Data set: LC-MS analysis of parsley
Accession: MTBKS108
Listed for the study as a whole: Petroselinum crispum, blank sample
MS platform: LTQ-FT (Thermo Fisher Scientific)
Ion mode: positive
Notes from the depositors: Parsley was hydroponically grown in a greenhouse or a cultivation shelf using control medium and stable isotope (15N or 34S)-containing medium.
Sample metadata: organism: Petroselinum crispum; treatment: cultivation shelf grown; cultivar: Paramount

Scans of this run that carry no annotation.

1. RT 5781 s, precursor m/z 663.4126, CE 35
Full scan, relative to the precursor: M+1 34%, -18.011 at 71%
|peak_mz|rel_int|
|:---|:---|
|491.4269|10.2|
|529.3591|12.0|
|543.6718|6.6|
|551.4006|41.3|
|575.3278|10.6|
|593.5837|7.3|
|601.5876|8.1|
|603.4146|11.4|
|604.4040|8.6|
|605.5715|8.1|
|607.2477|100.0|
|617.4286|8.3|
|644.6299|24.3|
|645.5595|50.7|

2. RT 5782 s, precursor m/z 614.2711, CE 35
|peak_mz|rel_int|
|:---|:---|
|309.1807|10.2|
|311.3692|13.9|
|358.0707|13.5|
|415.3300|11.4|
|463.3038|14.6|
|539.4268|12.3|
|553.5695|11.1|
|567.4538|11.4|
|568.6563|15.7|
|569.5026|10.3|
|577.6280|14.0|
|595.5291|100.0|
|596.5165|50.7|
|597.5231|10.8|

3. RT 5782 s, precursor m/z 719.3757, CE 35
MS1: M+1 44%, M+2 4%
|peak_mz|rel_int|
|:---|:---|
|383.2849|11.0|
|441.2894|100.0|
|492.5627|13.8|
|519.4995|29.7|
|535.3395|23.0|
|548.5181|15.2|
|583.6141|14.5|
|584.5261|37.7|
|626.3905|15.6|
|628.8858|12.4|
|648.7153|18.6|
|661.2670|12.6|
|700.5153|42.4|
|701.6190|63.6|

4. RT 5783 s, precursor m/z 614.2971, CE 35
|peak_mz|rel_int|
|:---|:---|
|289.2571|10.4|
|357.0830|21.1|
|463.2001|16.0|
|521.2728|15.0|
|539.5485|9.9|
|553.7686|11.5|
|567.7018|19.4|
|569.1180|11.0|
|570.2535|15.5|
|577.3249|9.9|
|578.4517|12.7|
|595.3992|100.0|
|596.4741|45.1|
|597.3790|15.4|

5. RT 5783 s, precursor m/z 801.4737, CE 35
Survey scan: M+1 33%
|peak_mz|rel_int|
|:---|:---|
|333.2524|12.0|
|465.2983|4.5|
|491.3728|100.0|
|519.4778|5.1|
|523.3608|14.3|
|551.3696|39.7|
|636.4505|4.7|
|639.5042|4.1|
|689.6207|3.3|
|713.5630|4.7|
|715.5959|34.5|
|731.5493|4.7|
|757.6553|3.3|
|783.3630|7.6|

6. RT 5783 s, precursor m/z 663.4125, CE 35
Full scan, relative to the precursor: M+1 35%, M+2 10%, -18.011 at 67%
|peak_mz|rel_int|
|:---|:---|
|453.3771|5.8|
|495.2449|13.0|
|529.3378|14.2|
|551.3409|33.5|
|597.6638|6.8|
|605.5639|6.0|
|606.8306|7.6|
|607.4570|100.0|
|609.6763|8.0|
|614.8712|7.0|
|619.6043|6.6|
|635.5811|8.8|
|644.6335|36.0|
|645.7371|23.9|

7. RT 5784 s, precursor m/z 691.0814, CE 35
|peak_mz|rel_int|
|:---|:---|
|413.3104|7.0|
|437.3551|2.2|
|439.3060|18.0|
|493.3168|100.0|
|519.5034|7.3|
|529.5062|3.1|
|672.5272|8.1|
|673.4686|4.6|
|674.6254|2.4|

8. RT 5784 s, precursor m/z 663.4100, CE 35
|peak_mz|rel_int|
|:---|:---|
|345.3567|6.6|
|371.3504|5.3|
|491.3984|5.5|
|495.5056|7.9|
|501.4026|10.0|
|515.5537|6.2|
|529.3794|15.5|
|543.4598|7.2|
|551.3132|37.1|
|589.7484|5.5|
|603.6170|12.9|
|606.7878|5.9|
|607.4705|100.0|
|645.5181|19.8|

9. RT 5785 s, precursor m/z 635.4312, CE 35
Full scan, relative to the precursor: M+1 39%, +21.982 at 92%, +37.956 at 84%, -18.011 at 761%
|peak_mz|rel_int|
|:---|:---|
|385.3625|9.8|
|451.3354|8.6|
|493.4447|10.7|
|547.4658|11.6|
|561.2209|14.4|
|574.5674|9.7|
|575.2892|18.8|
|577.4712|13.0|
|589.5136|9.4|
|591.1814|9.1|
|598.5503|10.4|
|616.5135|100.0|
|617.4870|94.7|
|618.6733|11.7|

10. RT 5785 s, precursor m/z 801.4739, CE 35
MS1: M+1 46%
|peak_mz|rel_int|
|:---|:---|
|333.2817|11.5|
|465.1587|4.2|
|491.3573|100.0|
|519.4043|7.4|
|523.4987|16.7|
|551.3682|45.0|
|636.5596|6.6|
|639.5142|4.8|
|703.4994|3.5|
|713.5129|4.8|
|715.4531|38.6|
|731.4302|3.4|
|743.7173|4.6|
|783.4632|9.7|

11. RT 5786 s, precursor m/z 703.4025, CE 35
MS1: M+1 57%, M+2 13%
|peak_mz|rel_int|
|:---|:---|
|425.2744|100.0|
|426.2830|17.7|
|453.4435|3.8|
|491.3218|8.1|
|519.3835|72.2|
|520.4188|17.7|
|686.5351|3.3|

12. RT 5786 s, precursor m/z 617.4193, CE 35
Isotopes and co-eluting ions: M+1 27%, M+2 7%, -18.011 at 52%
|peak_mz|rel_int|
|:---|:---|
|221.0539|9.1|
|223.2027|6.5|
|225.0439|9.7|
|355.3493|6.8|
|364.3062|6.9|
|391.3549|8.5|
|409.2601|8.4|
|431.3184|20.7|
|525.4830|12.4|
|559.5134|13.7|
|581.4827|16.4|
|582.3951|9.2|
|599.5627|100.0|
|600.6068|42.1|

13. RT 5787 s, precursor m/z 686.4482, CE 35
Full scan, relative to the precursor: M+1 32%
|peak_mz|rel_int|
|:---|:---|
|309.9706|25.7|
|318.6535|24.9|
|377.3624|33.5|
|408.3587|51.5|
|431.1254|25.1|
|501.5486|29.8|
|502.4894|29.7|
|542.2564|23.2|
|573.1683|24.4|
|621.4891|39.7|
|640.2721|56.7|
|667.8613|100.0|
|668.6667|90.9|
|669.6804|50.9|

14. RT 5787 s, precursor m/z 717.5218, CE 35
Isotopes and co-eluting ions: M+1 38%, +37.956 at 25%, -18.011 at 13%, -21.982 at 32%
|peak_mz|rel_int|
|:---|:---|
|330.2169|15.6|
|351.2566|14.6|
|407.2815|30.9|
|437.3217|17.3|
|472.5538|17.4|
|475.6754|15.0|
|590.6827|14.9|
|591.3017|20.0|
|605.6399|21.7|
|659.7412|19.2|
|671.3290|28.9|
|685.1624|15.9|
|699.5900|100.0|
|700.5041|17.3|

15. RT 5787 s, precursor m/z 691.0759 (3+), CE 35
|peak_mz|rel_int|
|:---|:---|
|309.2685|3.9|
|413.2466|7.0|
|439.3520|30.2|
|493.4005|100.0|
|519.4135|5.6|
|549.5015|3.0|
|632.6503|2.6|
|645.4110|2.4|
|646.4169|2.0|
|672.4722|6.3|
|673.5505|2.9|

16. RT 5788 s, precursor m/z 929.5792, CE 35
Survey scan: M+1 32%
|peak_mz|rel_int|
|:---|:---|
|729.5594|9.6|
|765.4357|11.6|
|781.6525|20.2|
|795.2924|41.1|
|796.3254|10.7|
|812.5997|8.5|
|815.1980|10.7|
|839.8121|10.2|
|869.6433|8.9|
|883.6605|13.5|
|884.6274|100.0|
|885.7137|58.8|
|910.5325|42.5|
|911.6310|39.2|

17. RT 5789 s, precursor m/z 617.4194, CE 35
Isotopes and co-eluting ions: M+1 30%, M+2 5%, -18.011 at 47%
|peak_mz|rel_int|
|:---|:---|
|209.1558|7.9|
|221.1372|11.7|
|225.0285|9.0|
|311.1620|6.3|
|363.3389|6.1|
|364.1966|6.4|
|391.4249|8.9|
|431.4061|29.4|
|525.4455|8.3|
|559.5421|11.5|
|581.5090|18.9|
|582.5024|11.4|
|599.5505|100.0|
|600.5483|42.3|

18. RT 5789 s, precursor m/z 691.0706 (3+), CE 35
|peak_mz|rel_int|
|:---|:---|
|270.1984|2.1|
|413.3075|3.6|
|439.4073|25.0|
|493.3406|100.0|
|519.5113|10.3|
|541.4572|2.4|
|633.5287|3.8|
|645.9083|3.4|
|654.4495|3.0|
|672.5693|6.4|
|673.3465|4.9|

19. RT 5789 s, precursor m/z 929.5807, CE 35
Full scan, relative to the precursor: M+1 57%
|peak_mz|rel_int|
|:---|:---|
|413.2592|10.1|
|763.3790|13.9|
|766.1478|8.9|
|780.9788|16.4|
|782.1871|21.5|
|830.9462|8.7|
|856.6705|8.7|
|870.8019|10.5|
|883.4507|12.9|
|884.5724|100.0|
|885.5768|41.7|
|893.5869|7.9|
|910.5251|42.7|
|911.4636|22.3|

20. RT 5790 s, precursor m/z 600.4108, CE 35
|peak_mz|rel_int|
|:---|:---|
|209.1634|10.0|
|221.1080|35.8|
|247.1035|11.7|
|365.3087|11.1|
|391.2856|19.0|
|415.3248|15.6|
|419.4004|8.3|
|427.3883|8.5|
|431.3182|9.1|
|507.4547|60.3|
|508.4604|21.6|
|563.4671|18.0|
|581.4887|100.0|
|582.4863|58.3|

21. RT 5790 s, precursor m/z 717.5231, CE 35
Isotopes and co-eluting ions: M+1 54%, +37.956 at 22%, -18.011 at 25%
|peak_mz|rel_int|
|:---|:---|
|337.2400|17.8|
|407.3890|36.3|
|463.4921|19.2|
|467.2095|18.1|
|473.3845|26.7|
|519.1333|22.2|
|521.6708|17.9|
|545.4380|49.0|
|559.5284|24.1|
|605.2758|21.7|
|658.6397|18.2|
|673.4818|30.0|
|685.3383|26.3|
|699.5590|100.0|

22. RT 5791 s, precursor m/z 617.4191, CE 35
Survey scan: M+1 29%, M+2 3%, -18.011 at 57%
|peak_mz|rel_int|
|:---|:---|
|207.2235|6.3|
|209.1730|7.5|
|221.0758|8.6|
|225.1177|9.1|
|409.3677|5.8|
|431.3357|19.3|
|432.4642|10.4|
|525.4818|6.3|
|541.4715|6.5|
|559.5414|14.5|
|581.4285|12.5|
|582.6516|11.4|
|599.5123|100.0|
|600.4839|27.3|

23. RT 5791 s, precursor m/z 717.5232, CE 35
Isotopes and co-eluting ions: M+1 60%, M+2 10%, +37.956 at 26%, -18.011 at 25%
|peak_mz|rel_int|
|:---|:---|
|349.4305|17.8|
|381.1641|30.1|
|391.4675|16.3|
|405.2014|14.7|
|407.3593|25.8|
|491.5160|35.3|
|543.4608|14.0|
|545.5424|16.2|
|657.7769|19.5|
|659.7888|13.1|
|671.7951|14.4|
|673.2963|15.0|
|685.3342|19.9|
|699.5932|100.0|

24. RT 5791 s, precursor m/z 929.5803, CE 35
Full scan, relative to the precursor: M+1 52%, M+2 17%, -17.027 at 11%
|peak_mz|rel_int|
|:---|:---|
|616.2348|9.2|
|703.2598|9.0|
|737.5942|6.2|
|781.1483|14.6|
|781.7782|16.8|
|782.7430|7.3|
|816.3300|5.8|
|831.6952|7.4|
|870.7437|6.0|
|883.3176|7.2|
|884.5511|100.0|
|885.6563|46.3|
|910.6710|16.6|
|911.4915|15.1|

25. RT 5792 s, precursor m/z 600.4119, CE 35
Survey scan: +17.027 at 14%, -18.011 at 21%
|peak_mz|rel_int|
|:---|:---|
|221.2245|32.3|
|299.2982|8.9|
|365.3258|9.2|
|391.2462|19.1|
|415.2730|20.6|
|419.4912|8.2|
|427.1754|6.8|
|431.3999|9.5|
|507.3660|47.5|
|508.4755|13.5|
|525.4906|12.1|
|563.5617|18.1|
|581.4792|100.0|
|582.4878|47.7|

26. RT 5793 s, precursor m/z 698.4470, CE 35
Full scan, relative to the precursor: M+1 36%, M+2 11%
|peak_mz|rel_int|
|:---|:---|
|331.6561|29.4|
|405.3915|30.8|
|501.4696|85.2|
|569.6205|31.4|
|573.5081|73.2|
|587.3741|81.9|
|597.7339|23.3|
|612.4804|38.3|
|629.7421|24.5|
|639.4774|20.6|
|645.5977|25.6|
|663.5173|30.6|
|680.6487|65.4|
|681.5944|100.0|

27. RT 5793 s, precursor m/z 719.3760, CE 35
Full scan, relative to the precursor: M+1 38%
|peak_mz|rel_int|
|:---|:---|
|441.2022|100.0|
|442.2631|23.4|
|498.2471|14.1|
|519.3992|17.1|
|535.3464|11.6|
|539.6386|12.3|
|557.6071|10.2|
|563.4182|10.3|
|584.6672|9.1|
|593.3904|10.3|
|619.3522|13.9|
|661.4822|19.2|
|701.5674|36.4|
|702.2436|13.2|

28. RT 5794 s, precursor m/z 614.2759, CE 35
|peak_mz|rel_int|
|:---|:---|
|221.0009|13.2|
|327.2830|16.1|
|351.2885|16.0|
|415.2977|17.8|
|441.3260|13.4|
|461.2888|16.5|
|525.5092|17.3|
|541.3743|15.1|
|568.9468|13.4|
|577.5291|22.3|
|594.8910|13.4|
|595.4967|100.0|
|596.4662|87.7|
|597.3148|25.2|

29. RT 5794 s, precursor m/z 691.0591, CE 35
|peak_mz|rel_int|
|:---|:---|
|270.3367|2.6|
|413.3688|4.8|
|420.2770|3.3|
|439.3273|21.8|
|491.1960|3.0|
|493.3684|100.0|
|504.5728|2.5|
|518.4095|3.2|
|519.4720|4.3|
|549.5168|6.0|
|557.4515|3.4|
|647.1727|6.4|
|672.4913|10.6|
|673.5093|11.1|

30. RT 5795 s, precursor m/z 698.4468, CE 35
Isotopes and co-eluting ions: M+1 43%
|peak_mz|rel_int|
|:---|:---|
|347.3622|12.4|
|379.2976|16.1|
|405.3701|14.7|
|509.0726|14.0|
|527.5174|19.2|
|573.6083|42.5|
|587.2709|38.8|
|599.3222|13.0|
|600.8179|17.3|
|615.4835|15.8|
|631.6234|17.8|
|653.5760|15.1|
|680.5673|48.8|
|681.6290|100.0|

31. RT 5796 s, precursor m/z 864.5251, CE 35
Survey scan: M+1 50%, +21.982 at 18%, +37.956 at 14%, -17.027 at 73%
|peak_mz|rel_int|
|:---|:---|
|354.7999|13.2|
|441.5358|13.9|
|553.6486|16.4|
|608.8686|19.1|
|679.3022|27.1|
|682.7812|18.9|
|703.5367|15.8|
|723.3926|17.4|
|803.5452|14.4|
|831.6702|44.6|
|832.5443|13.7|
|845.8040|28.5|
|846.7469|52.3|
|847.3741|100.0|

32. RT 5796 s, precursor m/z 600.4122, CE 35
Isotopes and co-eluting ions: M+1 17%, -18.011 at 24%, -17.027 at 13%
|peak_mz|rel_int|
|:---|:---|
|221.1317|32.4|
|275.0411|6.7|
|287.2805|7.2|
|365.2449|8.4|
|391.4807|10.5|
|415.2542|44.2|
|419.3679|14.5|
|431.3839|10.1|
|507.3653|48.7|
|508.3865|12.0|
|563.5570|15.4|
|564.6375|8.4|
|581.4696|100.0|
|582.4404|58.3|

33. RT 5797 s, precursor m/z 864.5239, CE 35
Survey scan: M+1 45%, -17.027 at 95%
|peak_mz|rel_int|
|:---|:---|
|547.4048|15.8|
|596.6898|18.3|
|719.7549|21.5|
|723.4618|32.6|
|730.2773|16.7|
|738.0334|16.0|
|765.3896|59.4|
|803.5255|18.7|
|827.8942|26.8|
|831.5117|20.1|
|832.3688|43.6|
|845.5916|52.1|
|846.6906|84.5|
|847.6021|100.0|

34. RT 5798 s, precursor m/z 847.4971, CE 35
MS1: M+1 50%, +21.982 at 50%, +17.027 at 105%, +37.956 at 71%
|peak_mz|rel_int|
|:---|:---|
|535.3898|21.8|
|547.3967|17.5|
|553.4071|16.2|
|657.4547|17.9|
|665.0914|16.0|
|699.5324|13.6|
|711.8243|16.4|
|749.4868|43.1|
|758.8627|23.7|
|786.8552|17.0|
|789.3165|31.3|
|815.6674|100.0|
|828.5862|41.8|
|829.6645|33.8|

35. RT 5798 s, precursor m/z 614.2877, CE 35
|peak_mz|rel_int|
|:---|:---|
|265.1086|11.3|
|356.9991|8.8|
|358.0485|7.9|
|415.1845|38.7|
|463.4627|10.5|
|511.4673|8.1|
|553.4534|18.3|
|555.5441|9.3|
|567.5626|8.6|
|577.4200|8.1|
|586.5524|8.2|
|595.4753|100.0|
|596.4205|38.3|
|597.4183|11.9|

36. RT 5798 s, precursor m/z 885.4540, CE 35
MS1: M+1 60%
|peak_mz|rel_int|
|:---|:---|
|491.4250|15.4|
|557.4264|17.7|
|572.7418|11.0|
|575.4765|14.6|
|629.4777|10.7|
|690.4860|10.7|
|713.6112|17.1|
|721.5031|100.0|
|759.6069|12.6|
|798.5367|11.4|
|841.4300|11.5|
|849.5105|18.5|
|866.6188|28.4|
|867.6396|31.0|

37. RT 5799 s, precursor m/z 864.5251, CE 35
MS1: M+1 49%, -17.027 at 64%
|peak_mz|rel_int|
|:---|:---|
|301.0703|20.0|
|441.2732|11.6|
|567.3127|11.4|
|583.3524|13.1|
|723.6137|39.1|
|738.8732|15.1|
|764.8082|12.1|
|765.8400|14.5|
|803.4583|13.6|
|831.4953|33.6|
|832.6319|15.9|
|845.6081|39.6|
|846.5444|35.7|
|847.4022|100.0|

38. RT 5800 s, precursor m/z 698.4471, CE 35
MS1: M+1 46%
|peak_mz|rel_int|
|:---|:---|
|391.2191|20.2|
|480.2489|17.7|
|483.4208|16.9|
|501.5647|25.7|
|502.3378|16.8|
|509.3995|17.4|
|524.2701|19.5|
|573.3226|25.7|
|651.6727|26.1|
|654.4451|18.3|
|655.8253|15.9|
|662.3016|23.0|
|679.6164|100.0|
|680.6968|91.6|

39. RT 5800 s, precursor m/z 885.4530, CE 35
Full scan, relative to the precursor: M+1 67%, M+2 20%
|peak_mz|rel_int|
|:---|:---|
|427.6714|8.3|
|557.6061|10.4|
|591.3301|13.4|
|651.9465|9.1|
|701.5767|9.3|
|721.4507|100.0|
|759.3962|7.9|
|773.6955|11.9|
|799.5394|8.8|
|813.5978|8.6|
|838.8143|13.8|
|839.5891|6.9|
|866.6749|18.3|
|867.6212|34.7|

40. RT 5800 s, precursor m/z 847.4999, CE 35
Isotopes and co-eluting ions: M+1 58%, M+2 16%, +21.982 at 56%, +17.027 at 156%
|peak_mz|rel_int|
|:---|:---|
|491.3412|16.9|
|524.0050|25.1|
|719.5721|22.1|
|749.5762|44.8|
|787.5982|16.4|
|789.3423|29.8|
|801.7552|15.7|
|803.5748|20.9|
|811.7546|17.4|
|815.0021|21.1|
|815.6804|100.0|
|819.7838|15.3|
|828.7074|42.4|
|829.5609|51.4|

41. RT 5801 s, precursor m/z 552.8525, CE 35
|peak_mz|rel_int|
|:---|:---|
|365.3754|17.7|
|375.2619|15.6|
|465.2557|18.8|
|492.2709|18.2|
|493.4589|16.2|
|495.5134|33.7|
|496.3724|33.5|
|503.3611|23.4|
|506.0577|23.3|
|507.1509|32.3|
|516.4187|19.4|
|521.3965|21.5|
|534.5624|100.0|
|535.4609|54.6|

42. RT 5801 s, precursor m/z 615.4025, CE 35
|peak_mz|rel_int|
|:---|:---|
|221.0972|11.7|
|333.2947|5.9|
|349.2875|5.9|
|365.3068|6.4|
|377.3628|6.8|
|391.3929|8.5|
|431.3796|24.6|
|524.4955|6.0|
|525.6425|9.8|
|541.6125|6.4|
|559.5315|9.3|
|581.5287|17.3|
|598.4979|33.3|
|599.5245|100.0|

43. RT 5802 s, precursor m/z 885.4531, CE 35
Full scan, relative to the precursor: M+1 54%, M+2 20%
|peak_mz|rel_int|
|:---|:---|
|557.5834|17.7|
|573.5388|9.9|
|659.4211|13.7|
|705.8840|9.6|
|721.5377|100.0|
|729.1064|12.0|
|729.9255|10.2|
|744.5950|10.9|
|771.4764|12.1|
|827.8107|10.0|
|831.5452|9.4|
|849.6094|9.1|
|866.8864|16.2|
|867.7365|17.1|

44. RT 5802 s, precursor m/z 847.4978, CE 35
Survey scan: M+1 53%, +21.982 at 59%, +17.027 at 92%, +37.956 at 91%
|peak_mz|rel_int|
|:---|:---|
|465.6669|17.1|
|519.4219|23.7|
|674.1901|16.2|
|679.4347|14.7|
|703.5646|43.1|
|712.5878|21.8|
|746.0728|19.0|
|749.5118|41.5|
|784.1006|14.9|
|789.5787|46.3|
|810.6224|18.6|
|815.5849|100.0|
|828.6802|70.3|
|829.6355|87.9|

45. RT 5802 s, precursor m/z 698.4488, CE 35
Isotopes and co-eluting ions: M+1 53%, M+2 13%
|peak_mz|rel_int|
|:---|:---|
|302.3076|31.0|
|312.8905|20.4|
|331.3088|21.7|
|510.5283|31.4|
|537.4103|20.6|
|613.8255|22.5|
|627.5154|35.5|
|632.5483|19.1|
|637.5296|29.5|
|640.7641|26.8|
|652.3023|22.9|
|666.5351|27.4|
|679.7534|100.0|
|680.6009|67.0|

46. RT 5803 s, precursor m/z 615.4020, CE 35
|peak_mz|rel_int|
|:---|:---|
|209.1390|8.8|
|221.1664|14.4|
|225.1752|9.9|
|233.1819|6.1|
|299.3433|9.2|
|417.3907|6.0|
|425.3549|6.3|
|431.3603|24.7|
|525.3696|9.3|
|559.6424|9.9|
|580.5665|7.8|
|581.4517|12.7|
|598.4964|46.1|
|599.5456|100.0|

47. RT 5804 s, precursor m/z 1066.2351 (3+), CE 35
|peak_mz|rel_int|
|:---|:---|
|565.3451|14.2|
|625.7485|7.7|
|681.6115|7.9|
|700.7440|9.8|
|738.5284|10.8|
|781.6239|9.3|
|815.6512|100.0|
|816.3434|39.4|
|903.6893|8.1|
|932.7511|7.9|
|982.1610|10.0|
|1007.8313|9.7|
|1047.5186|22.8|
|1671.3948|11.7|

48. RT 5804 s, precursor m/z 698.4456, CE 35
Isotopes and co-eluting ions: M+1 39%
|peak_mz|rel_int|
|:---|:---|
|311.2440|15.6|
|361.0790|13.8|
|386.9878|18.8|
|426.5022|14.0|
|429.2190|16.2|
|475.4074|26.6|
|509.3629|21.9|
|525.4923|19.1|
|548.5126|18.2|
|595.7023|16.3|
|612.4799|21.1|
|661.2502|18.7|
|679.5334|63.1|
|680.6648|100.0|

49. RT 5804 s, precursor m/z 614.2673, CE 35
|peak_mz|rel_int|
|:---|:---|
|351.1554|11.3|
|357.0129|9.4|
|415.2208|38.5|
|441.4329|9.8|
|463.4641|17.4|
|497.5165|10.5|
|511.6212|14.2|
|525.5074|11.9|
|553.5178|18.0|
|567.5651|18.2|
|583.3494|9.5|
|595.4478|100.0|
|596.3397|33.9|
|597.2662|34.7|

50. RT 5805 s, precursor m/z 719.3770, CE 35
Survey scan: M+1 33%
|peak_mz|rel_int|
|:---|:---|
|223.2128|9.0|
|347.6537|9.7|
|389.0542|16.1|
|441.0958|36.7|
|492.1581|8.7|
|520.4288|8.7|
|546.3538|9.5|
|557.5006|18.8|
|573.4468|9.5|
|583.5081|19.8|
|584.4974|100.0|
|674.9193|10.3|
|700.5487|64.4|
|701.6465|41.7|

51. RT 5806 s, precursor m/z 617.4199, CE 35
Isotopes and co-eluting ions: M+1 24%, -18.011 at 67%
|peak_mz|rel_int|
|:---|:---|
|221.0990|7.3|
|247.2924|5.9|
|365.1673|7.1|
|377.4241|10.6|
|391.3327|9.3|
|409.2601|6.7|
|431.4197|17.0|
|463.9101|6.3|
|524.4645|7.5|
|525.4030|7.1|
|559.5309|13.1|
|581.5245|19.4|
|598.4693|38.3|
|599.4996|100.0|

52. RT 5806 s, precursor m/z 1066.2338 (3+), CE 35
|peak_mz|rel_int|
|:---|:---|
|407.4785|7.7|
|699.3170|12.3|
|761.3685|8.0|
|815.5325|100.0|
|816.5609|76.3|
|864.9144|8.6|
|896.6797|7.4|
|905.0508|8.1|
|967.6761|8.0|
|979.9591|9.4|
|1022.7772|11.2|
|1047.4575|16.9|
|1048.0977|9.0|
|1049.3259|11.2|

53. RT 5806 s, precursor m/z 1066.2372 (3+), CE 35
|peak_mz|rel_int|
|:---|:---|
|556.9672|8.5|
|598.3207|6.6|
|726.1265|11.4|
|815.6458|12.0|
|816.6252|100.0|
|855.7793|7.2|
|932.4304|8.6|
|939.6187|9.7|
|941.5715|9.0|
|946.7390|7.2|
|1006.3767|13.7|
|1021.9854|10.5|
|1030.6104|12.5|
|1049.5801|8.8|

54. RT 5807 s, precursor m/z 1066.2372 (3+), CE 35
|peak_mz|rel_int|
|:---|:---|
|529.3723|18.2|
|567.3746|24.8|
|694.7074|13.7|
|759.4196|14.1|
|815.6671|38.8|
|816.5806|100.0|
|817.6501|32.3|
|837.6151|22.6|
|839.9713|13.8|
|886.8037|12.4|
|889.9515|12.7|
|990.2593|14.5|
|1022.3170|13.4|
|1049.3118|16.5|

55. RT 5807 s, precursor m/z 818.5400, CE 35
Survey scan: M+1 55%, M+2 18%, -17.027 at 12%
|peak_mz|rel_int|
|:---|:---|
|493.2679|40.6|
|507.0970|42.6|
|519.5217|33.7|
|539.3561|29.9|
|540.4191|27.2|
|579.4955|28.3|
|668.3337|25.4|
|686.4044|27.8|
|694.6296|56.3|
|708.4582|24.7|
|717.6718|32.4|
|759.6439|57.7|
|800.0217|100.0|
|800.9006|72.9|

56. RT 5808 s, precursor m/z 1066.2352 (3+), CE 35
|peak_mz|rel_int|
|:---|:---|
|612.5603|17.0|
|663.5496|12.8|
|705.5598|17.4|
|784.4438|20.8|
|816.4901|100.0|
|939.1962|25.4|
|962.2673|26.4|
|994.6055|13.4|
|1008.2373|39.1|
|1008.9587|43.4|
|1022.6016|24.8|
|1048.4298|16.0|
|1068.0984|17.9|
|1126.9753|19.3|

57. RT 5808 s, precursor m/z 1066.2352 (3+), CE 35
|peak_mz|rel_int|
|:---|:---|
|437.6013|6.8|
|602.3425|7.0|
|653.8578|6.8|
|751.4127|10.8|
|788.1199|15.7|
|815.4757|100.0|
|816.5057|40.6|
|838.8903|15.6|
|931.1788|7.8|
|1006.8162|9.9|
|1021.9044|7.4|
|1030.0051|7.4|
|1047.7656|9.6|
|1048.7179|19.2|

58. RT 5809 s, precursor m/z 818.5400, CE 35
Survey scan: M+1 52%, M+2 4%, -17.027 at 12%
|peak_mz|rel_int|
|:---|:---|
|494.2463|29.5|
|507.5599|15.1|
|519.4706|24.3|
|520.6021|51.2|
|694.4622|16.0|
|703.7455|16.4|
|708.3280|19.2|
|730.6365|28.0|
|760.7492|16.2|
|772.0646|18.9|
|782.8227|16.3|
|799.9262|30.3|
|800.8167|100.0|
|801.5731|31.1|

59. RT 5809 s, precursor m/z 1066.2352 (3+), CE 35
|peak_mz|rel_int|
|:---|:---|
|478.3207|9.5|
|516.5993|11.5|
|688.7804|12.4|
|747.3884|15.0|
|815.5321|52.4|
|816.4528|100.0|
|817.5948|15.0|
|894.3214|13.0|
|921.6241|13.4|
|1016.6060|9.7|
|1020.8805|13.0|
|1034.8555|15.3|
|1048.8627|16.0|
|1049.8151|12.4|

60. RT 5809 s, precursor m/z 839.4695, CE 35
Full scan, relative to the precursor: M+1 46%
|peak_mz|rel_int|
|:---|:---|
|471.4097|18.7|
|515.6166|20.8|
|527.3594|100.0|
|575.6016|17.8|
|665.9717|17.6|
|675.4713|42.7|
|713.6467|14.0|
|753.2231|16.8|
|778.5811|23.9|
|781.6466|15.2|
|795.5628|14.4|
|803.5240|16.6|
|820.6730|43.7|
|821.6194|48.3|

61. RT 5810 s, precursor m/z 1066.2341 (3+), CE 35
|peak_mz|rel_int|
|:---|:---|
|565.1603|11.5|
|659.9711|15.0|
|736.1870|11.8|
|744.5957|12.1|
|770.5365|16.3|
|815.2000|21.6|
|815.9034|12.5|
|816.6149|100.0|
|817.4236|71.1|
|848.3760|11.5|
|934.8885|31.6|
|1048.7211|28.8|
|1067.8154|17.6|
|1220.4045|13.2|

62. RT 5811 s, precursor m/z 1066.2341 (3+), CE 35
|peak_mz|rel_int|
|:---|:---|
|627.4570|16.2|
|634.9869|14.8|
|724.3977|21.4|
|815.4303|27.7|
|816.4734|100.0|
|817.5209|13.7|
|892.6003|17.9|
|914.4357|27.2|
|955.8002|21.9|
|978.4943|25.7|
|1048.6281|48.5|
|1128.5688|23.2|
|1355.5874|32.5|
|1425.7709|20.8|

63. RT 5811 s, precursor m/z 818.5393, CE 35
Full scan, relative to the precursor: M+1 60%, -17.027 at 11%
|peak_mz|rel_int|
|:---|:---|
|317.2356|22.5|
|322.2207|24.3|
|493.3397|41.8|
|519.5804|22.5|
|539.3983|65.0|
|540.7211|20.7|
|546.2122|28.9|
|549.6382|22.3|
|578.8740|29.4|
|645.2463|22.8|
|731.6896|26.7|
|761.9235|33.7|
|800.4114|100.0|
|809.1526|25.0|

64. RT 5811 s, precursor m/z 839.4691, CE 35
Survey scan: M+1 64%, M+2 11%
|peak_mz|rel_int|
|:---|:---|
|471.2986|28.4|
|527.2510|100.0|
|558.2066|12.2|
|650.3008|15.9|
|675.5662|52.1|
|695.5351|13.2|
|713.7377|13.8|
|727.3358|13.3|
|780.1266|14.2|
|793.4026|33.1|
|795.5352|21.5|
|803.4676|27.2|
|820.6700|44.7|
|821.5023|39.3|

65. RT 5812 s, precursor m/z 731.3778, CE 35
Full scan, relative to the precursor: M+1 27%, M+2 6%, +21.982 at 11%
|peak_mz|rel_int|
|:---|:---|
|397.2843|29.2|
|453.3024|100.0|
|519.3708|30.6|
|535.2579|31.0|
|545.4354|32.1|
|671.4443|27.1|
|673.5513|42.5|
|684.2146|30.3|
|687.5322|46.5|
|694.5596|26.3|
|701.9379|29.2|
|703.1309|27.0|
|712.6708|68.9|
|713.7148|48.2|

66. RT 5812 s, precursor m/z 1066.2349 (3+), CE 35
|peak_mz|rel_int|
|:---|:---|
|559.4728|12.7|
|587.2643|17.8|
|721.5543|12.3|
|729.9885|20.0|
|815.4459|100.0|
|816.7662|65.0|
|817.9204|24.8|
|827.7538|14.4|
|916.9521|13.9|
|931.5697|21.1|
|935.7224|15.6|
|972.8870|17.6|
|1034.1262|15.6|
|1048.0157|17.6|

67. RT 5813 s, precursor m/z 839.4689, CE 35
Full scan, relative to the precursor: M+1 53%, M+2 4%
|peak_mz|rel_int|
|:---|:---|
|319.6614|11.4|
|464.9340|12.0|
|471.2910|42.7|
|527.3452|100.0|
|675.5722|68.9|
|685.6212|14.0|
|712.4929|11.4|
|727.6027|11.7|
|732.5198|14.9|
|778.7468|13.0|
|781.7828|15.3|
|793.4018|16.6|
|820.6960|33.8|
|821.5234|58.0|

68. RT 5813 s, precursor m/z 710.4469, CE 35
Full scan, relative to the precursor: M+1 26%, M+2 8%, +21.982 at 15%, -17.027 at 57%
|peak_mz|rel_int|
|:---|:---|
|367.2523|13.3|
|379.2980|13.6|
|395.3947|18.0|
|451.3121|16.9|
|560.5601|13.7|
|563.3681|15.3|
|599.6878|13.8|
|609.5755|18.0|
|652.7122|16.3|
|663.4901|36.5|
|664.5474|62.0|
|668.1829|15.7|
|691.6359|91.3|
|692.5984|100.0|

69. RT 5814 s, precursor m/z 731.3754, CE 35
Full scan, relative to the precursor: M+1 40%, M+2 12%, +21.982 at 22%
|peak_mz|rel_int|
|:---|:---|
|419.4258|12.1|
|453.2202|87.0|
|478.4255|12.2|
|491.5429|15.3|
|530.4526|12.7|
|535.4034|27.7|
|586.5976|15.8|
|605.1671|12.1|
|615.5806|11.0|
|626.6356|18.7|
|685.3177|23.0|
|700.5031|13.9|
|712.4114|36.9|
|713.6684|100.0|

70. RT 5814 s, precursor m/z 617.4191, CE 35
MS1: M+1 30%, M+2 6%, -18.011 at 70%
|peak_mz|rel_int|
|:---|:---|
|221.2288|15.8|
|222.9933|10.9|
|225.1877|8.2|
|247.1286|8.2|
|377.3532|8.1|
|391.3347|9.5|
|431.4999|28.8|
|525.3258|19.9|
|557.4144|8.8|
|559.5244|19.2|
|581.5063|21.4|
|582.4503|7.8|
|599.4980|100.0|
|600.5710|32.5|

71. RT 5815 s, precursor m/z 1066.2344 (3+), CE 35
|peak_mz|rel_int|
|:---|:---|
|567.0717|18.9|
|607.2914|24.4|
|699.5005|17.3|
|756.0933|14.4|
|793.6141|16.0|
|815.4385|100.0|
|816.5679|79.9|
|857.7805|22.8|
|909.6466|19.9|
|921.5433|18.3|
|931.2880|21.3|
|1020.3345|29.7|
|1047.4539|50.3|
|1048.0540|35.3|

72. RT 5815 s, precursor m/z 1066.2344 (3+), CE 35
|peak_mz|rel_int|
|:---|:---|
|651.5065|34.3|
|669.0486|32.9|
|778.8542|33.9|
|816.7465|100.0|
|935.9050|33.3|
|1000.4227|35.8|
|1008.0825|38.8|
|1048.3875|45.1|
|1049.4951|38.5|
|1092.4213|36.2|
|1199.6855|56.9|
|1221.5369|76.0|
|1256.3224|55.0|
|1330.3911|36.3|

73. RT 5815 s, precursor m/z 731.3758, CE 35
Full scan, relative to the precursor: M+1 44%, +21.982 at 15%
|peak_mz|rel_int|
|:---|:---|
|453.3160|77.7|
|491.4518|18.4|
|519.4572|22.9|
|535.3497|39.1|
|558.5383|32.4|
|559.4115|20.4|
|575.6586|21.7|
|669.6630|25.8|
|673.0832|27.4|
|684.8685|20.2|
|686.7049|19.5|
|687.6478|35.4|
|712.6495|82.0|
|713.5122|100.0|

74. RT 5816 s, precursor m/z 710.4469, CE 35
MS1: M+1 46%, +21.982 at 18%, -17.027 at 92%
|peak_mz|rel_int|
|:---|:---|
|396.7495|28.0|
|510.6777|26.7|
|514.4280|35.9|
|516.3809|26.0|
|650.0423|48.6|
|651.6368|46.0|
|652.7524|22.3|
|664.5075|100.0|
|665.7651|31.3|
|666.8653|20.3|
|673.4911|23.8|
|679.2299|22.9|
|691.5427|54.7|
|692.5152|27.9|

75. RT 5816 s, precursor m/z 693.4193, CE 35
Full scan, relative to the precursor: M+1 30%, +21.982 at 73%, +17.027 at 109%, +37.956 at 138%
|peak_mz|rel_int|
|:---|:---|
|365.1534|21.1|
|413.2286|34.9|
|424.3130|15.0|
|507.6840|12.7|
|521.6052|37.7|
|525.5118|82.3|
|526.5236|15.6|
|563.1467|14.4|
|575.3924|12.3|
|595.4035|14.2|
|633.6938|31.3|
|634.5978|17.0|
|674.7410|100.0|
|675.6577|54.7|

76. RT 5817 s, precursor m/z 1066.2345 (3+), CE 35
|peak_mz|rel_int|
|:---|:---|
|348.2257|7.3|
|381.2102|9.6|
|407.4185|14.0|
|441.2553|7.1|
|600.2324|8.0|
|736.7488|7.2|
|777.5531|8.4|
|815.4409|100.0|
|816.5769|14.7|
|842.4039|11.6|
|925.5725|10.0|
|993.9175|21.7|
|1020.2102|8.6|
|1049.0437|35.0|

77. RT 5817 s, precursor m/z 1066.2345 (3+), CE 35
|peak_mz|rel_int|
|:---|:---|
|676.6198|70.8|
|816.5470|39.1|
|827.0460|39.4|
|885.3723|76.8|
|953.6956|33.7|
|997.8199|51.1|
|1000.5795|65.0|
|1007.9806|38.6|
|1048.3857|100.0|
|1049.2832|60.7|
|1049.8896|34.3|
|1068.1338|36.2|
|1200.3066|84.6|
|1578.8713|33.7|

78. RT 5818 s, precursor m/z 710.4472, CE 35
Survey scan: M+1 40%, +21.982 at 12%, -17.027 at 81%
|peak_mz|rel_int|
|:---|:---|
|296.3379|14.2|
|395.2888|18.0|
|497.1509|13.8|
|506.4555|17.1|
|513.7592|12.5|
|537.4173|13.5|
|577.6511|15.3|
|642.5743|16.3|
|651.6177|19.8|
|664.5226|77.1|
|666.1912|15.4|
|679.6406|16.7|
|691.6276|100.0|
|692.5179|54.2|

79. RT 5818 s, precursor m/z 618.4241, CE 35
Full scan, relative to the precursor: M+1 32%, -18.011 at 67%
|peak_mz|rel_int|
|:---|:---|
|209.1060|6.4|
|221.2058|9.8|
|289.0437|5.5|
|299.1724|7.5|
|311.3129|5.6|
|431.3193|15.0|
|525.4725|14.3|
|559.3853|12.0|
|561.4424|18.0|
|581.4747|20.6|
|582.4915|11.9|
|599.4954|100.0|
|600.5496|42.1|
|601.5720|5.7|

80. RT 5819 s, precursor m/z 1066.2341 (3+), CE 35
|peak_mz|rel_int|
|:---|:---|
|664.6334|67.0|
|769.8969|77.6|
|816.2875|100.0|
|926.4314|45.0|
|999.4023|81.9|
|1007.7734|54.7|
|1016.4824|72.4|
|1036.2637|71.8|
|1049.5433|42.5|
|1127.4415|42.8|
|1220.9482|47.9|
|1221.7964|55.2|
|1332.5911|66.1|
|1751.9347|48.3|

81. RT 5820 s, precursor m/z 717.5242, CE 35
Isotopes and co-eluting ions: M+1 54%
|peak_mz|rel_int|
|:---|:---|
|437.3420|37.0|
|438.3133|100.0|
|439.2794|61.1|
|519.4023|41.3|
|520.5145|96.3|
|521.3854|57.8|
|545.6844|13.2|
|587.4760|13.6|
|625.5173|22.7|
|659.6780|15.1|
|673.5147|33.5|
|685.0702|20.5|
|698.5141|25.8|
|699.5473|61.6|

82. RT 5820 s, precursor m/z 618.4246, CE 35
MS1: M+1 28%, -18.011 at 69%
|peak_mz|rel_int|
|:---|:---|
|221.1180|10.2|
|235.2279|5.5|
|299.3234|5.6|
|373.3267|5.0|
|377.3433|7.0|
|391.1595|6.4|
|431.4076|20.1|
|525.5338|12.2|
|559.4433|8.0|
|561.5342|11.4|
|581.4396|16.3|
|582.4498|6.4|
|599.5443|100.0|
|600.4697|24.1|

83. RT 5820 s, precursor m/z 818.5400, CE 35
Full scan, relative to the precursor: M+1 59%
|peak_mz|rel_int|
|:---|:---|
|349.2524|26.2|
|507.3498|28.2|
|511.5776|21.8|
|521.2787|25.6|
|565.5598|25.5|
|678.3586|42.5|
|685.4230|25.7|
|719.4453|46.5|
|721.5569|41.9|
|732.5707|67.9|
|733.5258|32.0|
|759.7100|29.9|
|800.8587|100.0|
|801.7063|75.1|

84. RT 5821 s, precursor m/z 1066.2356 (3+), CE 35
|peak_mz|rel_int|
|:---|:---|
|638.2949|21.5|
|670.0848|42.0|
|835.7130|53.4|
|934.9636|27.3|
|1017.5823|24.0|
|1049.5972|100.0|
|1068.0021|38.1|
|1200.3427|21.5|
|1201.8177|25.3|
|1248.1541|29.5|
|1256.8553|30.3|
|1331.5160|21.9|
|1356.1942|23.7|
|1462.7848|36.9|

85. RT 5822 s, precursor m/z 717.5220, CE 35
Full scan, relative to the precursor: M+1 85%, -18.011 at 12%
|peak_mz|rel_int|
|:---|:---|
|391.3331|26.7|
|407.3539|26.4|
|437.1586|63.8|
|438.2767|86.0|
|439.3598|66.5|
|519.4994|64.0|
|520.4550|100.0|
|521.4924|32.4|
|543.6039|28.6|
|545.6156|40.6|
|577.4481|23.0|
|673.4889|28.5|
|698.8040|45.5|
|699.5600|68.2|

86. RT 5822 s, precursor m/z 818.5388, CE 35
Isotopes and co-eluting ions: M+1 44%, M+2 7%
|peak_mz|rel_int|
|:---|:---|
|397.1346|50.0|
|480.9743|23.7|
|493.4744|63.1|
|513.3024|24.4|
|540.4922|24.7|
|541.4547|30.0|
|715.6901|22.9|
|719.3619|26.4|
|721.0156|31.0|
|732.6143|35.8|
|733.7594|43.3|
|759.6135|43.8|
|775.3415|26.4|
|801.4207|100.0|

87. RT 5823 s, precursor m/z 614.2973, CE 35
|peak_mz|rel_int|
|:---|:---|
|221.0475|11.5|
|379.2024|10.1|
|415.2217|31.2|
|483.7938|9.9|
|498.2134|19.6|
|521.3148|16.3|
|525.5577|10.1|
|553.3690|16.2|
|567.6216|30.9|
|568.4954|34.7|
|577.4821|18.1|
|595.4967|100.0|
|596.4842|43.9|
|597.4250|35.0|

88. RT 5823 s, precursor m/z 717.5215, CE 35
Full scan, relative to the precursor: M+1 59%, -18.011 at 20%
|peak_mz|rel_int|
|:---|:---|
|385.3287|23.0|
|437.2444|95.6|
|438.1664|100.0|
|439.4243|75.4|
|491.1900|48.7|
|519.3961|37.8|
|520.4789|76.5|
|521.2789|50.2|
|543.5690|24.5|
|545.3019|38.5|
|605.3491|44.9|
|671.5032|29.8|
|698.4228|48.6|
|699.5610|94.5|

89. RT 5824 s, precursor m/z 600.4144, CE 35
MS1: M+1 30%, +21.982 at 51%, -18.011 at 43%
|peak_mz|rel_int|
|:---|:---|
|221.0340|41.4|
|281.2179|8.8|
|377.2462|9.4|
|391.3379|12.5|
|415.2966|47.8|
|419.4752|9.7|
|507.3827|58.1|
|508.4857|12.2|
|515.3411|10.0|
|563.3914|15.4|
|564.5204|11.6|
|581.4530|100.0|
|582.4722|38.2|
|583.5099|9.7|

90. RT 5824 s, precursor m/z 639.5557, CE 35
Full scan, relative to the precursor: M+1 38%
|peak_mz|rel_int|
|:---|:---|
|371.1381|8.8|
|387.2936|13.3|
|388.8716|12.2|
|406.8474|24.7|
|579.3175|100.0|
|580.3629|18.4|
|581.5442|10.1|
|607.3174|12.3|
|610.3953|13.5|
|611.4866|22.4|
|620.8613|17.2|
|621.5140|99.2|
|622.6080|25.1|
|624.3502|22.0|

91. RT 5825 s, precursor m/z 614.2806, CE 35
|peak_mz|rel_int|
|:---|:---|
|307.2521|12.4|
|358.1384|15.2|
|415.2210|18.0|
|498.4148|13.9|
|522.4776|14.0|
|527.2280|25.4|
|553.3533|10.6|
|555.4426|10.8|
|568.2283|50.6|
|572.1314|27.6|
|578.6772|11.7|
|595.4486|100.0|
|596.4167|44.1|
|597.4348|50.0|
